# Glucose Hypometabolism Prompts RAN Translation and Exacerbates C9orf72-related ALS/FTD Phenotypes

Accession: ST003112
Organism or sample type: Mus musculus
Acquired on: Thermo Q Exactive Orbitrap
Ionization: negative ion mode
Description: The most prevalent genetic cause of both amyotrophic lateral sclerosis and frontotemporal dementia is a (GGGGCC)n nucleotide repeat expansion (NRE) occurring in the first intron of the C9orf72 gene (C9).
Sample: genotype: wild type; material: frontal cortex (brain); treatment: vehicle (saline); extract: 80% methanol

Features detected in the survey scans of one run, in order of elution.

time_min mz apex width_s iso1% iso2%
14.45 387.035 1.6e5 9 10 -
14.45 78.959 1.5e5 15 - -
14.45 209.976 8.0e4 13 - -
14.45 289.949 4.2e4 11 - -
14.45 345.024 3.7e4 8 - -
14.45 444.021 3.2e4 16 - -
14.45 366.026 2.3e4 11 - -
14.45 203.023 2.0e4 67 - -
14.48 463.999 6.7e4 16 - -
14.48 270.939 4.4e4 13 - -
14.48 128.040 2.5e4 42 - -
14.48 485.980 1.9e4 16 - -
14.50 604.070 2.3e5 13 20 -
14.50 96.963 3.5e4 12 - -
14.50 304.982 2.4e4 9 - -
14.50 626.051 2.1e4 13 - -
14.50 539.983 1.9e4 8 - -
14.52 275.017 9.1e4 21 - -
14.52 272.914 5.9e4 12 - -
14.52 176.926 5.8e4 9 - -
14.52 254.904 5.6e4 11 - -
14.52 115.076 3.9e4 305 - -
14.52 272.008 3.5e4 11 - -
14.52 170.991 2.7e4 12 - -
14.52 118.942 2.5e4 11 - -
14.52 374.899 2.3e4 11 - -
14.54 196.923 2.6e5 8 - -
14.54 272.922 2.4e5 17 - -
14.54 330.892 2.2e5 15 17 12
14.54 216.909 1.6e5 9 - -
14.54 336.016 1.4e5 13 9 -
14.54 187.025 1.1e5 12 - -
14.54 97.959 5.7e4 13 - -
14.54 175.937 5.4e4 13 - -
14.54 178.963 5.3e4 12 - -
14.54 195.927 4.7e4 8 - -
14.54 200.945 4.2e4 16 - -
14.54 125.900 4.1e4 13 - -
14.54 92.975 2.5e4 71 - -
14.54 217.948 2.1e4 8 - -
